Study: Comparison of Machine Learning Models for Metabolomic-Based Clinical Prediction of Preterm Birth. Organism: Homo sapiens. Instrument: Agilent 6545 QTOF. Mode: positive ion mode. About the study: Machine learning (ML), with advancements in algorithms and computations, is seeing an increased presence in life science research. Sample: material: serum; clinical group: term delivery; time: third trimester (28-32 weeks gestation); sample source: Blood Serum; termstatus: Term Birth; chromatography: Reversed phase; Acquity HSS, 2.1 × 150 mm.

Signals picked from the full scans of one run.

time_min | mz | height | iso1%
4.84 | 837.482 | 4.5e2 | 97
4.84 | 455.262 | 3.9e2 | -
4.84 | 844.489 | 3.9e2 | -
4.85 | 957.571 | 1.1e3 | -
4.85 | 483.776 | 6.4e2 | -
4.85 | 951.050 | 5.8e2 | 95
4.85 | 472.283 | 5.0e2 | -
4.85 | 900.528 | 4.7e2 | -
4.85 | 263.086 | 4.6e2 | -
4.85 | 972.561 | 4.4e2 | -
4.85 | 894.014 | 3.8e2 | 91
4.85 | 638.884 | 3.2e2 | -
4.85 | 297.180 | 7.6e2 | -
4.85 | 698.904 | 4.7e2 | -
4.85 | 137.060 | 3.8e2 | -
4.85 | 998.579 | 3.7e2 | -
4.85 | 543.312 | 3.1e2 | -
4.86 | 172.133 | 8.9e2 | -
4.86 | 942.545 | 6.1e2 | -
4.86 | 950.548 | 6.8e2 | 81
4.86 | 893.017 | 4.1e2 | -
4.87 | 846.504 | 1.6e3 | 51
4.87 | 212.125 | 8.2e2 | -
4.87 | 109.101 | 4.6e2 | -
4.87 | 545.816 | 3.5e2 | -
4.87 | 135.093 | 3.5e2 | -
4.88 | 650.379 | 1.1e3 | -
4.88 | 973.564 | 4.0e2 | -
4.88 | 227.089 | 3.7e2 | -
4.88 | 229.104 | 1.4e3 | -
4.88 | 372.224 | 7.7e2 | -
4.88 | 753.938 | 5.4e2 | 97
4.88 | 949.548 | 4.8e2 | -
4.88 | 209.078 | 4.2e2 | -
4.88 | 998.081 | 4.1e2 | -
4.88 | 110.009 | 3.8e2 | -
4.89 | 225.109 | 1.8e3 | -
4.89 | 352.164 | 1.1e3 | -
4.89 | 317.156 | 5.7e2 | -
4.89 | 91.006 | 4.1e2 | -
4.89 | 90.008 | 3.7e2 | -
4.89 | 257.135 | 3.4e2 | -
4.89 | 971.558 | 3.3e2 | -
4.89 | 997.579 | 7.2e2 | -
4.89 | 182.087 | 5.3e2 | -
4.90 | 140.107 | 4.6e2 | -
4.90 | 950.045 | 3.4e2 | -
4.90 | 893.517 | 6.2e2 | -
4.90 | 809.470 | 6.0e2 | 77
4.90 | 315.135 | 4.0e2 | -
4.90 | 901.520 | 3.6e2 | -
4.90 | 949.053 | 3.4e2 | -
4.91 | 239.125 | 1.6e3 | -
4.91 | 539.311 | 8.4e2 | -
4.91 | 483.287 | 7.6e2 | -
4.91 | 706.414 | 5.7e2 | -
4.91 | 824.478 | 3.9e2 | -
4.92 | 516.826 | 4.9e2 | 72
4.92 | 997.077 | 4.7e2 | -
4.92 | 297.093 | 4.5e2 | -
4.92 | 703.412 | 4.4e2 | -
4.92 | 327.140 | 3.7e2 | -
4.92 | 802.477 | 3.7e2 | -
4.93 | 948.548 | 4.2e2 | -
4.93 | 924.533 | 3.4e2 | -
4.93 | 958.055 | 3.3e2 | -
4.93 | 199.094 | 1.5e3 | -
4.93 | 594.343 | 1.4e3 | 60
4.93 | 182.190 | 8.2e2 | -
4.93 | 899.531 | 6.9e2 | -
4.93 | 340.177 | 6.7e2 | -
4.93 | 656.885 | 4.3e2 | 87
4.94 | 140.069 | 3.1e2 | -
4.94 | 865.004 | 4.9e2 | 105
4.94 | 387.161 | 3.9e2 | -
4.95 | 705.912 | 1.1e3 | -
4.95 | 169.086 | 6.0e2 | -
4.95 | 572.360 | 3.9e2 | 79
4.95 | 583.351 | 3.7e2 | -
4.95 | 880.512 | 3.6e2 | -
4.95 | 221.078 | 3.1e2 | -
4.96 | 649.877 | 1.2e3 | 39
4.96 | 920.538 | 5.7e2 | 68
4.96 | 976.072 | 3.7e2 | 105
4.96 | 238.143 | 3.4e2 | -
4.96 | 705.411 | 1.3e3 | -
4.96 | 465.265 | 8.2e2 | -
4.96 | 191.115 | 6.6e2 | -
4.96 | 183.101 | 4.1e2 | -
4.97 | 140.094 | 9.2e2 | -
4.97 | 279.181 | 8.4e2 | -
4.97 | 109.064 | 5.1e2 | -
4.97 | 207.063 | 3.7e2 | -
4.98 | 956.553 | 3.5e2 | -
4.98 | 863.500 | 3.4e2 | -
4.99 | 165.089 | 5.8e2 | -
4.99 | 213.146 | 5.4e2 | -
4.99 | 196.095 | 5.0e2 | -
4.99 | 814.480 | 4.1e2 | -
5.00 | 760.945 | 1.3e3 | 45
5.00 | 231.122 | 8.7e2 | -
5.00 | 211.130 | 5.0e2 | -
5.00 | 207.099 | 1.5e3 | -
5.00 | 179.064 | 1.4e3 | -
5.00 | 768.453 | 4.5e2 | -
5.00 | 281.099 | 4.4e2 | -
5.00 | 213.110 | 3.6e2 | -
5.01 | 816.980 | 1.1e3 | 62
5.01 | 204.104 | 4.4e2 | -
5.01 | 873.513 | 4.2e2 | -
5.01 | 762.447 | 3.5e2 | -
5.01 | 164.557 | 5.9e2 | -
5.01 | 712.418 | 5.1e2 | 65
5.02 | 175.073 | 6.9e2 | -
5.02 | 636.371 | 4.1e2 | -
5.02 | 767.951 | 3.9e2 | -
5.02 | 362.189 | 6.2e2 | -
5.02 | 691.412 | 3.8e2 | -
5.03 | 372.224 | 4.7e2 | -
5.03 | 105.033 | 4.1e2 | -
5.03 | 90.008 | 3.3e2 | -
5.04 | 761.447 | 1.2e3 | -
5.04 | 221.078 | 3.8e2 | -
5.04 | 235.093 | 1.0e3 | -
5.04 | 153.091 | 7.2e2 | -
5.04 | 823.484 | 4.7e2 | -
5.05 | 255.119 | 1.7e3 | -
5.05 | 181.083 | 1.5e3 | -
5.05 | 111.081 | 1.2e3 | -
5.05 | 95.086 | 3.1e2 | -
5.05 | 114.092 | 6.5e2 | -
5.05 | 257.099 | 3.3e2 | -
5.05 | 974.566 | 3.1e2 | -
5.06 | 928.049 | 1.0e3 | 69
5.06 | 872.013 | 9.4e2 | 120
5.06 | 361.182 | 5.4e2 | -
5.06 | 311.145 | 3.7e2 | -
5.06 | 110.008 | 3.2e2 | -
5.06 | 816.479 | 1.3e3 | -
5.06 | 823.987 | 4.1e2 | -
5.07 | 392.232 | 6.1e2 | -
5.07 | 227.088 | 3.7e2 | -
5.07 | 221.115 | 9.6e2 | -
5.07 | 219.099 | 5.3e2 | -
5.07 | 401.177 | 4.8e2 | -
5.07 | 747.437 | 3.9e2 | -
5.07 | 283.151 | 3.2e2 | -
5.08 | 927.547 | 1.0e3 | 69
5.08 | 263.086 | 4.1e2 | -
5.08 | 991.085 | 3.4e2 | -
5.08 | 244.108 | 3.1e2 | -
5.09 | 272.154 | 6.4e2 | -
5.09 | 858.502 | 3.9e2 | -
5.09 | 313.125 | 3.3e2 | -
5.09 | 177.089 | 1.5e3 | -
5.09 | 983.581 | 1.1e3 | 35
5.09 | 104.044 | 9.9e2 | -
5.09 | 149.552 | 3.8e2 | -
5.10 | 124.557 | 1.5e3 | -
5.10 | 934.551 | 5.1e2 | 79
5.10 | 150.090 | 1.5e3 | -
5.10 | 212.059 | 9.6e2 | -
5.10 | 991.578 | 4.1e2 | -
5.10 | 91.006 | 4.1e2 | -
5.10 | 880.017 | 4.0e2 | -
5.10 | 929.048 | 3.6e2 | -
5.10 | 925.545 | 3.4e2 | -
5.11 | 251.185 | 1.2e3 | -
5.11 | 335.137 | 9.9e2 | -
5.11 | 983.080 | 7.3e2 | 77
5.11 | 281.174 | 5.3e2 | -
5.11 | 509.291 | 5.0e2 | -
5.11 | 879.018 | 4.1e2 | -
5.11 | 145.070 | 1.0e3 | -
5.11 | 287.146 | 7.0e2 | -
5.11 | 384.203 | 4.3e2 | -
5.12 | 189.088 | 1.7e3 | -
5.12 | 213.146 | 4.3e2 | -
5.12 | 207.063 | 1.4e3 | -
5.12 | 253.140 | 4.9e2 | -
5.12 | 990.086 | 3.2e2 | -
5.13 | 167.107 | 3.4e2 | -
5.14 | 232.985 | 6.3e2 | -
5.14 | 935.054 | 4.4e2 | -
5.14 | 483.293 | 5.2e2 | -
5.15 | 594.360 | 4.7e2 | -
5.15 | 109.101 | 3.9e2 | -
5.15 | 848.501 | 3.8e2 | -
5.15 | 90.008 | 3.6e2 | -
5.15 | 879.520 | 4.8e2 | -
5.15 | 990.585 | 4.2e2 | -
5.15 | 167.071 | 3.0e2 | -
5.16 | 774.454 | 3.1e2 | -
5.16 | 157.134 | 4.2e2 | -
5.17 | 811.476 | 3.1e2 | -
5.17 | 247.093 | 5.5e2 | -
5.17 | 209.078 | 4.3e2 | -
5.18 | 269.099 | 1.6e3 | -
5.19 | 405.208 | 5.3e2 | -
5.19 | 281.135 | 4.8e2 | -
